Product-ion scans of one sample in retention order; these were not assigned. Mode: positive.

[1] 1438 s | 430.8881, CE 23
56.995 / 36.4
75.984 / 32.7
108.046 / 36.8
270.336 / 36.2
291.886 / 38.1
312.971 / 33.3
361.026 / 100.0

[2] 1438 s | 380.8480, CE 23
59.990 / 34.2
63.093 / 50.0
72.947 / 42.9
86.063 / 38.3
93.102 / 30.6
98.973 / 33.8
120.966 / 36.3
131.962 / 34.4
190.906 / 35.4
268.186 / 32.3
312.860 / 100.0
345.961 / 35.8
376.313 / 37.3

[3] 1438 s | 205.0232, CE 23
67.025 / 15.2
90.072 / 14.2
105.852 / 14.8
189.051 / 14.2
198.143 / 13.4
200.769 / 13.4
205.023 / 100.0

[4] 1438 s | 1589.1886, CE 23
544.547 / 81.3
1013.706 / 100.0

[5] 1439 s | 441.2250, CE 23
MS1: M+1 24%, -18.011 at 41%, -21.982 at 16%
82.104 / 3.6
194.786 / 4.0
287.811 / 4.0
424.080 / 5.0
441.225 / 100.0

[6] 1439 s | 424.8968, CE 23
61.910 / 97.6
147.058 / 88.6
415.366 / 100.0

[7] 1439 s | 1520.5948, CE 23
158.540 / 88.3
200.950 / 86.4
275.331 / 93.2
324.643 / 92.4
553.254 / 87.9
922.226 / 100.0
1362.682 / 99.0

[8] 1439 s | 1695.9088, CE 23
164.082 / 82.9
164.141 / 77.1
196.371 / 74.8
211.729 / 97.7
260.124 / 78.5
348.731 / 100.0
353.624 / 89.0
362.018 / 81.3
603.368 / 84.6
721.640 / 91.9
877.932 / 87.3

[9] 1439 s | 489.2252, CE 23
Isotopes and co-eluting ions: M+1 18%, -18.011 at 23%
123.873 / 7.3
228.934 / 6.0
267.984 / 6.2
373.083 / 7.0
418.993 / 7.1
489.225 / 100.0

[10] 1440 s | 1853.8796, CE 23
201.918 / 69.5
202.089 / 100.0
389.681 / 72.4
425.054 / 67.6
562.660 / 75.5
605.670 / 61.1
632.740 / 66.6

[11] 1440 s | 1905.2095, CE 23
179.178 / 54.8
202.089 / 100.0
228.229 / 56.3
273.257 / 65.5
305.588 / 62.8
306.754 / 58.3
329.995 / 65.3
336.852 / 64.0
362.686 / 58.9
425.763 / 67.4
451.630 / 57.9
712.421 / 55.6
867.262 / 68.7
1791.086 / 56.5

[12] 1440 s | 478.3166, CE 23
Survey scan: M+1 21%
77.936 / 78.4
96.926 / 76.3
99.101 / 75.9
163.963 / 84.3
200.192 / 100.0
389.884 / 83.5

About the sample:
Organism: Homo sapiens
Acquired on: Thermo Orbitrap Exploris 240
Treatment: HCMV infection (TB40/E-GFP)
Material: cultured fibroblast cells
Strain: HFF-hTERT fibroblasts
Time: 24 hours post infection
Run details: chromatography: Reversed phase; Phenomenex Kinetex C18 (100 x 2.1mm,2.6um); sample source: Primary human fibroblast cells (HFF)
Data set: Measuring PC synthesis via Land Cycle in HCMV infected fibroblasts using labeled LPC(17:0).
